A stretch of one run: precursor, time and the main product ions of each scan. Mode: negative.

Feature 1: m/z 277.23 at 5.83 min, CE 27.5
(233.17,10000), (259.11,2920), (179.23,442), (260.33,415), (257.19,392), (205.15,379), (234.31,258)

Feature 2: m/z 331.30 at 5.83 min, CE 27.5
(313.29,10000), (314.23,2340), (331.34,484)

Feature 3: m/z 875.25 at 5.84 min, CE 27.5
(726.73,10000), (727.66,3940), (741.72,2771), (742.68,1871), (752.73,997), (753.74,743), (743.70,706), (811.80,447), (741.12,358), (812.67,312)

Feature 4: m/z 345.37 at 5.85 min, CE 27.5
(313.32,10000), (314.29,2094), (331.33,545)

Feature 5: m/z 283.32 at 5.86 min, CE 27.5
(283.13,10000), (265.17,7651), (266.24,1123), (264.06,1103), (220.18,752), (266.96,746), (252.08,685), (135.05,665), (237.04,654), (221.17,464), (150.05,461), (109.06,444), (239.05,439), (211.17,428), (187.08,329), (226.21,307), (250.19,265), (158.88,263)

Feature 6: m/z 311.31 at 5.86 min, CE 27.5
(293.21,10000), (182.92,6479), (183.93,3398), (294.34,2959), (311.56,1761), (227.16,1573), (292.23,1421), (199.07,1063), (249.35,986), (247.43,975), (197.94,878), (197.31,828), (239.02,677), (184.78,620), (283.07,537), (266.59,512), (194.99,438), (207.45,390)

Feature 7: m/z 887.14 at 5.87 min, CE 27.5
(765.49,10000), (824.54,9434), (823.63,5825), (739.41,4248), (826.56,2734), (766.53,2610), (809.46,2106), (738.50,1935), (825.48,1763), (764.64,1583), (827.68,1266), (863.15,883), (836.57,775), (579.41,704), (755.25,605), (834.87,521), (763.88,487), (886.95,462)

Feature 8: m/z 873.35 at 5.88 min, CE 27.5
(741.67,10000), (726.65,7793), (752.68,961), (811.67,501), (812.68,360), (797.80,233)

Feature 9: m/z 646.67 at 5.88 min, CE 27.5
(390.44,10000), (616.76,8896), (365.36,5879), (627.65,4827), (617.70,3928), (628.61,3462), (614.65,3276), (364.42,3218), (391.42,2537), (263.15,2280), (366.39,1897), (406.45,1807), (615.84,1581), (392.39,1547), (347.29,1503), (598.73,1499), (367.40,1046), (629.59,1016)

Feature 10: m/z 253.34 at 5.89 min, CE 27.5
(253.19,10000), (235.25,2311), (209.06,305), (236.18,223), (97.06,131), (195.09,116), (178.63,110), (220.13,92), (210.11,87), (110.97,80), (221.96,74), (135.09,57)

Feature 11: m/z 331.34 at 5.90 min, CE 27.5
(313.35,10000), (314.27,1433), (331.28,326)

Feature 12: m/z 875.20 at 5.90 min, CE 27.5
(726.63,10000), (741.72,3772), (727.70,3438), (742.71,2340), (752.66,1273), (743.72,821), (753.62,575), (811.66,350), (812.69,258)

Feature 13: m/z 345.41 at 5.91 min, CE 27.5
(313.31,10000), (314.29,2015), (331.28,455)

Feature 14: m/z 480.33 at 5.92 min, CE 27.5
(409.37,10000), (424.38,6938), (408.34,817), (423.23,614), (437.45,319), (421.44,289)

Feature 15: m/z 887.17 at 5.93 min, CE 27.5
(765.60,10000), (824.60,8838), (823.66,4463), (826.71,3557), (739.51,2578), (766.57,2489), (764.83,2435), (825.86,2378), (738.63,1499), (835.77,1321), (809.39,1197), (836.76,862), (827.49,765), (834.56,546), (863.32,536), (813.45,478), (864.36,363), (764.07,356)

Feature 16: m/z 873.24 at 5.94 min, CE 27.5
(741.70,10000), (726.64,526), (811.59,370), (812.56,339)

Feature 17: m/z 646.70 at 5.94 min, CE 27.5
(390.44,10000), (616.67,8545), (365.41,5767), (627.58,4490), (617.62,3745), (614.62,3525), (364.45,3501), (628.65,2642), (263.22,2295), (391.37,2285), (406.40,2091), (366.40,1646), (347.39,1501), (615.58,1460), (598.71,1425), (392.38,1244), (629.66,1009), (367.45,892)

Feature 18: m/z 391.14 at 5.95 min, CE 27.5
(299.18,10000), (317.18,4602), (273.30,237)

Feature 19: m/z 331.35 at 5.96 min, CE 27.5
(313.29,10000), (314.26,2114), (331.25,486)

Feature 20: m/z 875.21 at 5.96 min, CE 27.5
(726.60,10000), (727.64,4504), (741.70,3892), (742.76,2258), (752.66,1322), (743.63,830), (753.70,806), (811.73,429), (812.71,352), (739.57,264), (798.74,231)

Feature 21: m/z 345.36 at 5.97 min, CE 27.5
(313.33,10000), (314.29,2278), (331.31,501)

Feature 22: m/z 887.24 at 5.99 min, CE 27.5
(765.61,10000), (824.69,8081), (823.64,4343), (826.63,2834), (739.62,2629), (766.64,2023), (825.74,1722), (809.67,1603), (827.57,1549), (764.12,1292), (738.82,1267), (764.91,1094), (740.60,837), (835.43,823), (836.47,733), (726.42,526), (755.56,510), (808.50,415)

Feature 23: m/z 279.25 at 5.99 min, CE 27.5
(261.21,10000), (262.18,1538), (259.28,468), (234.17,296), (243.33,261)

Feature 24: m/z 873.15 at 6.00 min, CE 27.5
(741.74,10000), (811.67,507)

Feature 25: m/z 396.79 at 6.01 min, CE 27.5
(369.18,10000), (377.53,4985), (368.03,3611), (352.06,3271), (353.19,3232), (340.70,2849), (366.19,2549), (279.25,2390), (351.26,2288), (381.66,2246), (338.66,2028), (378.45,1868), (367.23,1842), (364.43,1583), (127.10,1454), (321.97,1285), (349.99,1202), (334.19,1180)

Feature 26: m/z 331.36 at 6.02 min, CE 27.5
(313.33,10000), (314.26,1554), (331.28,371)

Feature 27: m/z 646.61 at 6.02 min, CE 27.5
(390.41,10000), (616.65,7783), (365.44,5859), (627.58,4087), (617.76,3767), (614.73,3284), (364.40,3115), (391.42,2715), (628.65,2260), (406.42,2062), (263.19,2028), (615.84,1718), (392.42,1626), (598.63,1613), (366.38,1405), (347.38,1321), (629.62,1185), (367.40,669)

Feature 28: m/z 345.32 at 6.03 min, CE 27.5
(313.33,10000), (314.26,2306), (331.33,589)

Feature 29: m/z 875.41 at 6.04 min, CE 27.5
(726.59,10000), (727.57,4580), (741.64,3757), (742.73,2421), (752.62,1017), (743.82,978), (753.65,684), (811.70,552), (812.72,242), (739.62,201)

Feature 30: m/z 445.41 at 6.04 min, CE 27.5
(313.28,10000), (415.36,3472), (314.25,1970), (427.46,1409), (416.40,1096), (191.04,1000), (295.21,459), (428.37,430), (331.30,366)

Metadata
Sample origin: Rattus norvegicus
Mass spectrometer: Thermo Q Exactive Orbitrap
Study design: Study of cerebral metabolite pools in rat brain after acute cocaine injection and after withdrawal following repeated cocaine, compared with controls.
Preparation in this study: Brain hemisphere flash frozen in liquid nitrogen; reversed phase ACE Excel 2 C18-PFP column (100 x 2.1 mm, 2 um); Thermo Q Exactive Orbitrap, positive and negative modes.
Run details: method: negative mode, reversed phase C18-PFP; material: brain tissue; chromatography: Reversed phase; ACE Excel 2 C18-PFP (100 x 2.1mm, 2um)
Dataset: Cocaine administration and withdrawal
